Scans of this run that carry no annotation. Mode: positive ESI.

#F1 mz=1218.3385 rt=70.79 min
608.962 / 53.5
609.859 / 100.0
610.751 / 49.2
611.581 / 2.0

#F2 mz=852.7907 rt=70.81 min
523.602 / 2.0
524.697 / 2.4
525.588 / 2.3
549.631 / 3.2
550.680 / 10.0
551.653 / 26.0
552.640 / 58.3
553.609 / 56.7
554.295 / 2.5
577.703 / 23.5
578.689 / 88.6
579.609 / 100.0
580.594 / 7.8
581.609 / 6.6
606.676 / 4.8
607.662 / 7.8
835.169 / 3.6
835.922 / 17.9

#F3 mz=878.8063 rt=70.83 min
549.642 / 2.4
550.657 / 4.5
551.705 / 4.0
576.651 / 4.9
577.735 / 33.0
578.702 / 95.7
579.658 / 100.0
603.696 / 10.4
604.689 / 37.4
605.668 / 45.8
606.677 / 6.9
607.703 / 8.9
632.730 / 2.2
633.679 / 3.2
861.176 / 3.7
861.983 / 31.8

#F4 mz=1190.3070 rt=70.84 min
296.330 / 4.0
297.334 / 2.6
352.393 / 2.7
353.397 / 2.1
580.638 / 51.3
581.641 / 96.5
582.645 / 44.8
608.669 / 48.1
609.673 / 100.0
610.676 / 50.1

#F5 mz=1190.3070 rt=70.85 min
580.842 / 49.2
581.816 / 91.8
582.758 / 43.6
608.866 / 53.5
609.820 / 100.0
610.790 / 51.8

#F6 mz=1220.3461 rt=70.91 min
297.334 / 2.1
353.397 / 2.2
592.665 / 2.0
608.669 / 16.8
609.673 / 66.7
610.676 / 100.0
611.680 / 68.6
612.683 / 15.5

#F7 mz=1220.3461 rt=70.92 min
608.895 / 18.2
609.856 / 70.2
610.814 / 100.0
611.765 / 66.3
612.747 / 18.5

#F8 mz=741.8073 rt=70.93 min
132.138 / 16.7
133.142 / 5.5
608.669 / 4.5
609.673 / 36.9
610.677 / 100.0

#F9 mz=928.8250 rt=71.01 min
573.618 / 4.3
577.649 / 6.7
579.682 / 3.6
580.674 / 9.3
581.690 / 5.6
601.648 / 34.2
603.669 / 26.9
605.702 / 10.7
606.694 / 9.9
607.684 / 8.2
626.667 / 6.9
627.679 / 15.9
629.003 / 5.5
629.682 / 87.5
631.684 / 29.6
654.663 / 3.6
655.680 / 10.1
657.725 / 10.4
893.992 / 11.4
910.226 / 4.2
911.321 / 26.0
911.971 / 100.0

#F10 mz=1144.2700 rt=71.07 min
600.479 / 10.1
608.913 / 12.2
639.426 / 14.6
810.786 / 11.7
858.094 / 11.4
891.762 / 42.4
892.786 / 46.6
972.108 / 10.1
984.356 / 10.7
996.372 / 11.1
999.785 / 12.8
1022.446 / 10.0
1056.264 / 12.0
1070.434 / 9.7
1082.280 / 9.9
1084.323 / 27.3
1088.204 / 16.2
1102.149 / 14.8
1103.292 / 10.3
1123.161 / 11.5
1124.170 / 24.0
1126.285 / 100.0

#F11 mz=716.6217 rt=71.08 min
369.385 / 50.6
370.397 / 100.0
371.380 / 56.4
407.501 / 2.7
448.550 / 5.9
463.704 / 4.0
503.284 / 4.1
575.648 / 12.5
609.527 / 3.4
645.815 / 3.5
656.776 / 8.0
657.745 / 2.8
658.853 / 7.1
670.834 / 3.2
680.901 / 4.9
681.881 / 4.1
684.850 / 3.8
686.917 / 4.8
688.988 / 2.9
697.811 / 27.3
698.856 / 55.7
699.756 / 47.8

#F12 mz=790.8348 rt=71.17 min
95.085 / 3.0
97.101 / 2.6
109.102 / 3.0
123.117 / 4.7
125.000 / 2.6
184.073 / 100.0
185.077 / 14.5
186.077 / 5.5
716.802 / 5.9

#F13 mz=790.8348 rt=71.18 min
184.056 / 3.9
605.680 / 32.4
649.630 / 3.1
716.909 / 5.1
737.922 / 11.2
755.095 / 5.1
755.971 / 100.0
756.850 / 2.4
772.001 / 3.5
772.962 / 17.2
773.927 / 29.8

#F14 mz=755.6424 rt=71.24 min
488.675 / 3.3
608.872 / 14.3
609.826 / 82.4
610.814 / 100.0
611.815 / 2.5
624.926 / 4.3
697.855 / 3.2
737.081 / 6.5
737.908 / 31.3
738.884 / 3.6

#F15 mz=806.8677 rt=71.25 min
97.102 / 2.1
111.117 / 2.0
123.116 / 3.3
124.999 / 2.8
184.073 / 100.0
185.076 / 8.0
186.077 / 2.9
217.121 / 5.0
246.182 / 2.4
370.047 / 2.2
437.144 / 22.3
438.147 / 15.6
534.594 / 4.0
550.571 / 2.0
640.675 / 10.7
780.158 / 2.2
788.854 / 9.5
806.878 / 94.6

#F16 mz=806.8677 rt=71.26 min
183.972 / 12.2
437.148 / 11.5
438.164 / 11.6
510.517 / 3.7
535.606 / 3.7
640.875 / 21.4
641.822 / 4.5
665.646 / 3.7
727.937 / 4.3
730.965 / 9.7
732.822 / 4.6
734.828 / 4.4
746.716 / 6.6
747.695 / 11.1
748.775 / 7.9
750.998 / 3.8
751.816 / 6.9
754.073 / 4.8
770.832 / 5.9
771.952 / 31.9
788.931 / 100.0
789.934 / 84.7

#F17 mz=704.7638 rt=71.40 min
184.005 / 13.3
284.310 / 47.1
312.363 / 6.0
320.372 / 6.2
326.388 / 5.1
340.386 / 61.1
380.427 / 26.8
563.685 / 6.6
579.534 / 9.7
630.854 / 3.7
644.780 / 7.4
646.759 / 5.7
658.906 / 3.7
662.908 / 3.7
668.815 / 8.8
669.824 / 18.5
673.800 / 4.2
674.889 / 3.5
676.863 / 3.2
685.827 / 12.3
686.827 / 72.6
687.828 / 100.0

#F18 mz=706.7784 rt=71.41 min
95.086 / 3.1
97.101 / 4.7
109.101 / 2.5
111.117 / 4.5
123.116 / 2.3
125.133 / 2.7
184.073 / 94.4
282.315 / 4.5
284.294 / 6.3
285.298 / 5.6
296.335 / 2.6
300.326 / 11.7
328.357 / 11.9
338.380 / 2.8
340.359 / 4.6
341.361 / 4.8
342.338 / 2.5
356.388 / 21.6
370.367 / 4.6
580.358 / 2.3
688.776 / 2.8
706.784 / 100.0

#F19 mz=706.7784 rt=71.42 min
184.094 / 7.2
284.355 / 4.9
300.362 / 4.1
580.544 / 2.8
646.790 / 3.2
648.801 / 2.0
670.929 / 2.4
671.880 / 6.1
687.890 / 6.5
688.998 / 37.1
689.890 / 100.0

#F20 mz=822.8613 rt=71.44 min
95.085 / 3.7
109.101 / 4.0
115.075 / 4.8
121.101 / 2.1
125.000 / 3.0
184.073 / 100.0
191.107 / 2.5
549.486 / 4.5
577.523 / 2.7

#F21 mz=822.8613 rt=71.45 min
184.067 / 14.4
521.548 / 6.3
523.577 / 37.0
537.736 / 4.0
549.594 / 100.0
550.856 / 4.0
551.634 / 81.1
563.768 / 3.8
570.809 / 4.6
577.647 / 48.2
750.963 / 8.1
758.000 / 7.2
762.699 / 7.8
763.762 / 6.7
764.728 / 4.7
767.040 / 6.8
770.155 / 6.7
771.990 / 4.4
774.034 / 4.8
788.000 / 7.7
804.945 / 58.2
805.897 / 29.6

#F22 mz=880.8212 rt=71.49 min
551.647 / 4.4
552.659 / 9.6
553.623 / 7.3
577.692 / 22.4
578.691 / 74.6
579.673 / 100.0
580.655 / 70.9
581.639 / 70.7
605.708 / 15.4
606.679 / 55.7
607.657 / 69.3
608.630 / 2.8
609.711 / 2.2
634.676 / 2.1
635.717 / 3.1
863.025 / 5.7
863.951 / 20.1

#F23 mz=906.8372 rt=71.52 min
550.666 / 6.6
551.665 / 5.0
577.678 / 15.1
578.679 / 31.2
579.681 / 29.9
603.732 / 12.6
604.748 / 45.1
605.724 / 73.7
606.709 / 100.0
607.678 / 99.3
608.616 / 3.1
631.738 / 4.7
632.742 / 21.0
633.728 / 26.0
634.735 / 6.4
635.739 / 7.2
659.759 / 2.1
660.743 / 7.0
661.757 / 10.2
888.203 / 2.0
889.065 / 7.1
890.000 / 39.1

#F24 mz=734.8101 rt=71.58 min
184.018 / 4.6
715.912 / 9.5
716.989 / 22.3
717.869 / 100.0

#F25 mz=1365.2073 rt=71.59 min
716.132 / 11.0
725.871 / 11.8
726.749 / 10.0
727.805 / 10.0
728.943 / 9.4
736.897 / 18.3
738.824 / 53.2
739.794 / 19.0
740.930 / 10.0
753.999 / 18.4
754.840 / 14.3
758.797 / 22.5
766.944 / 8.2
776.553 / 8.4
1114.032 / 8.7
1277.540 / 11.2
1303.436 / 8.1
1305.875 / 18.5
1346.526 / 17.4
1347.573 / 100.0
1348.455 / 19.3
1356.676 / 10.5

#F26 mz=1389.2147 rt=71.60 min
736.831 / 30.8
738.823 / 11.4
751.860 / 14.9
752.879 / 12.3
755.875 / 10.1
762.764 / 37.4
763.674 / 15.4
764.925 / 40.2
766.039 / 16.6
780.932 / 37.7
781.780 / 10.0
782.974 / 10.5
784.787 / 48.7
790.903 / 26.9
808.099 / 11.5
1241.440 / 12.0
1301.505 / 15.4
1329.523 / 43.6
1331.628 / 14.7
1353.471 / 14.8
1370.629 / 30.3
1371.562 / 100.0

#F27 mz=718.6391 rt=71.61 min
184.088 / 6.0
340.412 / 7.4
351.415 / 6.7
369.422 / 46.4
370.443 / 100.0
371.433 / 62.7
520.841 / 2.5
521.739 / 4.7
577.636 / 45.0
657.953 / 2.2
658.763 / 3.9
660.705 / 3.2
663.006 / 2.2
682.790 / 3.5
683.863 / 5.6
684.951 / 2.3
685.893 / 3.0
686.927 / 2.3
688.919 / 2.5
699.919 / 21.4
700.840 / 37.8
701.821 / 37.6

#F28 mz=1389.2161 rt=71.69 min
738.811 / 15.3
754.930 / 11.4
764.785 / 39.6
766.855 / 18.3
780.966 / 19.4
782.027 / 12.8
782.944 / 19.5
783.869 / 20.8
784.974 / 16.1
788.814 / 9.9
791.016 / 10.8
808.910 / 12.5
1303.738 / 12.8
1313.670 / 11.2
1317.612 / 10.7
1329.688 / 12.3
1331.387 / 13.2
1333.438 / 12.3
1345.617 / 12.8
1357.377 / 11.5
1372.629 / 40.2
1373.584 / 100.0

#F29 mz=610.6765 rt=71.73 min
591.964 / 100.0
592.929 / 6.0

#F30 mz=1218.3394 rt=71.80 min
591.661 / 2.2
608.669 / 51.4
609.673 / 100.0
610.677 / 53.2

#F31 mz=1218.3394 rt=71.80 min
608.864 / 52.5
609.808 / 100.0
610.753 / 47.7
611.496 / 2.4

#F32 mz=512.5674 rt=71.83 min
133.086 / 2.3
256.262 / 3.9
283.259 / 2.1
339.381 / 6.6
340.384 / 7.5
354.405 / 2.3
356.389 / 18.4
357.392 / 97.9
358.395 / 100.0

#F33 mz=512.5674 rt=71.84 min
358.418 / 100.0
359.245 / 2.4

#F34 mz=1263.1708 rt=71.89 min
636.673 / 8.4
638.694 / 29.3
639.645 / 33.7
652.781 / 40.8
653.733 / 27.4
655.677 / 7.6
659.653 / 6.4
680.819 / 21.4
681.797 / 31.7
865.476 / 6.7
902.969 / 7.5
994.057 / 7.8
1122.153 / 9.7
1164.456 / 11.7
1176.604 / 8.7
1202.640 / 8.0
1204.425 / 11.0
1218.517 / 16.1
1234.078 / 13.6
1245.355 / 10.5
1246.406 / 100.0
1247.280 / 8.3

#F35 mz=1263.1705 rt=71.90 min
582.754 / 10.3
610.686 / 7.5
624.629 / 10.2
636.756 / 10.8
638.734 / 45.2
652.743 / 100.0
653.752 / 17.2
654.753 / 13.1
656.730 / 8.3
666.901 / 9.9
680.754 / 30.0
1008.768 / 12.7
1174.541 / 10.1
1203.201 / 27.7
1204.395 / 15.5
1205.330 / 16.3
1217.428 / 8.7
1227.411 / 9.3
1233.166 / 14.7
1233.921 / 8.0
1245.495 / 75.2
1246.404 / 9.8

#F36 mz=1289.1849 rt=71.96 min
431.228 / 25.6
638.695 / 37.8
652.716 / 48.3
653.805 / 23.8
654.698 / 19.4
666.665 / 18.2
678.728 / 58.7
680.717 / 100.0
681.813 / 54.1
683.891 / 24.3
684.796 / 27.3
698.520 / 13.4
713.719 / 13.7
725.478 / 47.4
727.974 / 21.9
907.525 / 25.0
929.154 / 17.0
1089.996 / 46.2
1141.495 / 13.2
1229.280 / 29.2
1230.428 / 14.6
1271.478 / 94.3

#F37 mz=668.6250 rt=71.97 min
106.889 / 38.0
109.101 / 38.1
152.080 / 30.4
239.749 / 26.2
257.782 / 27.1
260.145 / 27.9
282.110 / 27.0
283.263 / 79.4
311.294 / 100.0
459.692 / 32.2
463.031 / 37.3
503.221 / 25.5
561.650 / 26.8
570.605 / 26.1
573.108 / 30.0
576.254 / 24.7
590.967 / 33.9
638.545 / 36.9

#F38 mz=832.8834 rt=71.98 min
95.085 / 3.5
97.101 / 3.1
109.101 / 4.5
123.117 / 5.1
125.061 / 2.6
184.073 / 100.0
185.077 / 10.7
186.079 / 3.5
198.021 / 2.6
230.252 / 2.3
239.239 / 3.5
267.268 / 12.4
308.702 / 2.9
324.362 / 2.8
348.387 / 2.4
499.421 / 2.4
566.627 / 3.1
602.313 / 2.4
606.808 / 2.6
758.852 / 6.2
805.590 / 2.4
814.884 / 6.2

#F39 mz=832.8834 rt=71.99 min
355.085 / 8.0
550.778 / 2.0
739.985 / 2.3
759.035 / 6.5
772.776 / 2.6
774.827 / 2.0
779.904 / 9.7
797.940 / 100.0
798.983 / 2.5
814.903 / 24.5
815.953 / 24.2

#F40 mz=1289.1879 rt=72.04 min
93.943 / 4.9
133.946 / 5.3
162.878 / 5.6
175.904 / 5.9
360.828 / 5.7
552.885 / 6.6
612.582 / 5.8
680.574 / 100.0
681.584 / 6.3
694.583 / 8.6
708.609 / 20.1
934.954 / 5.3
1086.509 / 5.7
1139.569 / 5.2
1262.612 / 13.3
1270.242 / 7.0

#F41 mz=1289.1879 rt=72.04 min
638.543 / 2.8
639.712 / 3.4
652.657 / 7.8
653.634 / 4.3
664.672 / 2.3
666.760 / 5.2
678.722 / 6.6
680.688 / 100.0
681.589 / 12.6
682.710 / 3.9
694.762 / 13.0
702.695 / 4.2
706.861 / 2.5
708.792 / 22.8
726.610 / 2.6
907.963 / 2.9
931.138 / 4.7
1023.282 / 2.5
1136.403 / 2.8
1231.373 / 4.2
1273.545 / 30.5
1274.287 / 7.5

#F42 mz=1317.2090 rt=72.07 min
666.746 / 8.5
680.778 / 100.0
681.795 / 22.0
694.104 / 5.7
694.892 / 18.4
696.799 / 5.9
706.711 / 6.3
708.734 / 52.2
709.724 / 6.9
710.757 / 13.1
711.808 / 10.1
712.742 / 8.2
714.736 / 6.5
722.829 / 9.3
734.815 / 16.1
736.787 / 54.4
738.682 / 7.4
933.101 / 5.3
1257.436 / 7.1
1281.436 / 6.7
1299.191 / 29.0
1299.850 / 12.2

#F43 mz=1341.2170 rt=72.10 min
608.945 / 27.6
707.912 / 17.1
708.820 / 19.2
715.902 / 28.0
731.969 / 16.0
733.747 / 24.8
734.941 / 100.0
735.886 / 50.0
736.775 / 75.4
737.887 / 69.6
738.790 / 27.6
739.793 / 73.8
763.231 / 59.5
765.822 / 16.0
767.949 / 19.9
781.910 / 36.2
1268.355 / 19.2
1282.495 / 21.3
1306.511 / 18.5
1323.778 / 17.8
1324.496 / 93.2
1325.554 / 41.1

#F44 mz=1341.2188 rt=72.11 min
577.474 / 19.7
694.756 / 17.7
706.725 / 16.5
714.785 / 16.3
727.004 / 15.4
734.809 / 100.0
736.811 / 74.9
737.816 / 87.4
738.862 / 49.8
740.828 / 12.9
763.879 / 18.6
764.852 / 59.0
765.926 / 50.0
766.928 / 51.7
957.136 / 11.7
1072.169 / 15.2
1077.252 / 11.4
1281.546 / 14.8
1283.247 / 11.9
1302.377 / 20.4
1323.498 / 37.7
1324.120 / 22.4

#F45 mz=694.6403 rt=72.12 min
109.957 / 10.1
135.045 / 8.7
182.027 / 9.3
261.297 / 10.5
275.702 / 10.1
282.315 / 36.2
290.991 / 10.0
325.218 / 11.3
326.213 / 12.6
338.374 / 22.2
356.388 / 100.0
357.392 / 72.7
358.394 / 23.5
370.354 / 15.5
451.307 / 12.5
472.986 / 12.6
566.626 / 35.4
630.695 / 17.0

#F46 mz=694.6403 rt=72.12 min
325.351 / 4.5
326.352 / 3.5
327.330 / 6.5
338.372 / 6.7
356.421 / 32.5
357.432 / 16.9
369.381 / 49.0
370.383 / 100.0
371.376 / 76.9
536.652 / 3.2
566.765 / 7.7
576.650 / 3.5
634.787 / 3.4
636.723 / 4.5
638.961 / 3.3
648.965 / 4.4
659.861 / 4.4
660.813 / 3.3
662.851 / 6.2
675.965 / 10.3
676.748 / 39.3
677.784 / 64.5

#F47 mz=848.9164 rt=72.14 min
184.135 / 10.6
521.774 / 6.4
547.566 / 3.9
549.629 / 48.9
551.635 / 15.5
563.698 / 5.5
575.609 / 51.2
576.737 / 5.0
577.629 / 40.2
578.547 / 5.0
603.685 / 7.3
761.023 / 5.6
773.382 / 11.0
789.074 / 7.2
793.040 / 6.6
796.117 / 14.2
803.165 / 4.1
813.011 / 4.8
813.997 / 41.2
816.969 / 7.4
830.918 / 80.1
832.076 / 100.0

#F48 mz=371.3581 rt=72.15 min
135.148 / 32.2
136.107 / 32.1
148.170 / 30.6
162.196 / 36.7
176.149 / 28.5
190.210 / 36.7
203.240 / 29.6
204.198 / 43.2
205.207 / 34.3
216.257 / 46.2
217.232 / 39.9
231.228 / 32.6
234.277 / 38.8
244.249 / 100.0
245.244 / 84.5
258.326 / 47.5
259.235 / 64.0
260.258 / 56.0
261.283 / 61.1
274.320 / 48.0
275.346 / 44.9
289.347 / 80.6

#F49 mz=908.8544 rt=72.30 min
551.605 / 3.3
552.691 / 4.2
553.615 / 2.4
577.669 / 3.2
578.678 / 12.6
579.652 / 21.1
580.665 / 9.2
581.664 / 8.4
605.716 / 22.9
606.706 / 86.8
607.676 / 100.0
608.674 / 35.3
609.683 / 38.3
633.734 / 4.2
634.736 / 18.0
635.724 / 29.3
636.717 / 3.2
637.755 / 3.2
663.740 / 2.2
792.116 / 5.9
891.097 / 5.8
891.983 / 14.6

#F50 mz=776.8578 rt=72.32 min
197.138 / 2.2
370.428 / 3.8
385.353 / 2.1
392.438 / 7.1
758.158 / 4.8
759.120 / 36.5
759.949 / 100.0

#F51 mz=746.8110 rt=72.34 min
95.085 / 3.9
97.101 / 2.6
109.101 / 4.4
111.116 / 3.6
123.117 / 3.9
137.132 / 2.4
151.147 / 2.5
184.073 / 100.0
340.358 / 4.2
605.541 / 3.0
728.781 / 2.3
746.810 / 61.3

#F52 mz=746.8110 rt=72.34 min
184.047 / 29.9
284.306 / 6.7
326.334 / 4.6
340.389 / 8.9
370.459 / 7.3
371.429 / 4.1
478.545 / 3.2
547.404 / 6.9
564.810 / 3.9
605.019 / 5.2
605.654 / 70.1
686.802 / 3.2
688.765 / 4.9
700.878 / 2.9
704.691 / 3.4
710.893 / 8.3
711.894 / 13.4
715.884 / 5.1
716.915 / 3.9
717.936 / 4.7
728.834 / 75.1
729.863 / 100.0

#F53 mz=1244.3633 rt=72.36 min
296.331 / 11.5
324.361 / 10.3
352.393 / 20.2
590.657 / 7.1
608.669 / 98.2
618.689 / 8.6
636.700 / 100.0

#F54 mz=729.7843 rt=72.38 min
165.191 / 6.1
491.599 / 7.9
505.613 / 10.3
519.776 / 11.1
533.709 / 9.3
547.749 / 9.0
561.762 / 7.7
575.814 / 7.0
589.793 / 8.6
603.804 / 8.4
611.886 / 7.2
617.848 / 6.9
631.854 / 8.5
645.931 / 9.5
659.869 / 9.3
669.835 / 5.3
671.739 / 4.8
673.900 / 9.8
702.955 / 29.1
711.116 / 11.2
711.906 / 100.0
712.745 / 10.7

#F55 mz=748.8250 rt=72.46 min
97.102 / 1.9
184.073 / 79.0
185.077 / 3.3
244.263 / 3.2
268.300 / 3.0
272.294 / 12.5
282.316 / 2.5
296.329 / 3.2
300.326 / 15.1
328.356 / 3.1
338.378 / 2.0
356.388 / 15.8
381.276 / 2.1
730.821 / 3.5
748.828 / 100.0

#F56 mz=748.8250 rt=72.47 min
184.086 / 13.7
338.397 / 2.2
364.408 / 10.5
381.340 / 100.0
382.136 / 2.0
385.466 / 3.9
426.483 / 7.1
607.712 / 4.9
689.038 / 3.0
690.918 / 2.8
702.915 / 2.2
713.858 / 4.3
730.858 / 43.5
731.911 / 72.6
732.637 / 2.8

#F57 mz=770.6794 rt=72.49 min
369.372 / 100.0
502.611 / 2.2
629.688 / 7.8
637.843 / 20.5
638.837 / 69.0
639.842 / 57.5
752.116 / 8.9
752.930 / 10.9
753.808 / 30.8
754.731 / 2.1

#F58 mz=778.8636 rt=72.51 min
372.447 / 2.8
387.331 / 3.6
392.342 / 6.0
408.423 / 2.3
409.400 / 2.3
637.758 / 2.3
743.784 / 9.1
760.078 / 5.0
761.058 / 29.4
761.919 / 100.0

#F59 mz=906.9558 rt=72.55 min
521.569 / 4.1
549.582 / 3.1
551.584 / 4.6
577.593 / 15.2
579.636 / 16.2
604.703 / 3.8
605.664 / 100.0
606.701 / 8.7
607.703 / 43.8
633.718 / 25.7
635.707 / 15.0
661.758 / 7.7
663.737 / 4.8
842.109 / 2.4
854.098 / 2.1
872.102 / 3.3
889.004 / 16.0
889.992 / 14.1

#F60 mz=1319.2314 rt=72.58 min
680.789 / 10.3
681.826 / 18.9
682.777 / 8.0
692.873 / 11.5
693.773 / 10.5
694.830 / 9.3
695.723 / 15.5
707.747 / 8.4
708.780 / 42.4
709.788 / 40.6
710.936 / 8.4
722.820 / 8.7
723.868 / 14.3
736.783 / 72.6
737.781 / 100.0
1079.347 / 8.5
1232.570 / 7.6
1260.471 / 14.2
1290.824 / 8.0
1301.760 / 22.1
1302.573 / 46.0
1303.635 / 16.9

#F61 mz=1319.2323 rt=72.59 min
666.814 / 3.9
680.796 / 7.8
682.711 / 3.3
692.689 / 5.8
694.756 / 7.2
706.859 / 3.4
708.781 / 39.5
709.778 / 4.8
710.888 / 7.8
712.872 / 3.4
722.820 / 7.8
736.756 / 100.0
959.231 / 5.6
1079.098 / 3.5
1081.247 / 3.1
1178.114 / 2.9
1231.486 / 3.1
1259.571 / 5.0
1273.507 / 3.1
1287.387 / 5.2
1301.565 / 30.2
1302.672 / 3.2

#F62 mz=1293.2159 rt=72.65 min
507.597 / 14.7
638.764 / 15.1
666.788 / 38.8
680.872 / 25.0
681.789 / 57.0
708.671 / 20.0
709.900 / 25.3
710.872 / 23.0
930.018 / 18.6
933.847 / 18.0
1041.953 / 47.7
1083.927 / 18.2
1119.538 / 13.2
1147.556 / 15.8
1174.564 / 12.8
1194.050 / 23.3
1205.674 / 15.6
1247.517 / 21.9
1248.589 / 17.0
1249.480 / 13.8
1275.399 / 100.0
1276.530 / 20.7

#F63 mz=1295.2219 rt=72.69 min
639.560 / 14.8
680.701 / 16.1
692.800 / 13.7
708.653 / 47.3
734.814 / 18.5
736.889 / 20.1
788.614 / 17.4
937.212 / 18.4
1040.813 / 25.3
1041.769 / 21.4
1043.095 / 96.5
1044.093 / 45.4
1083.011 / 18.1
1211.125 / 14.3
1221.578 / 13.0
1229.135 / 12.1
1235.257 / 32.5
1236.056 / 12.4
1259.516 / 14.5
1261.118 / 12.8
1277.340 / 100.0
1278.372 / 37.0

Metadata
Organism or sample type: Homo sapiens
Instrument: LTQ Orbitrap Velos
Material: primary lung fibroblasts
Treatment: mock infection (control)
Method: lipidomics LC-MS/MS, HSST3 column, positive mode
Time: 36 h
Study: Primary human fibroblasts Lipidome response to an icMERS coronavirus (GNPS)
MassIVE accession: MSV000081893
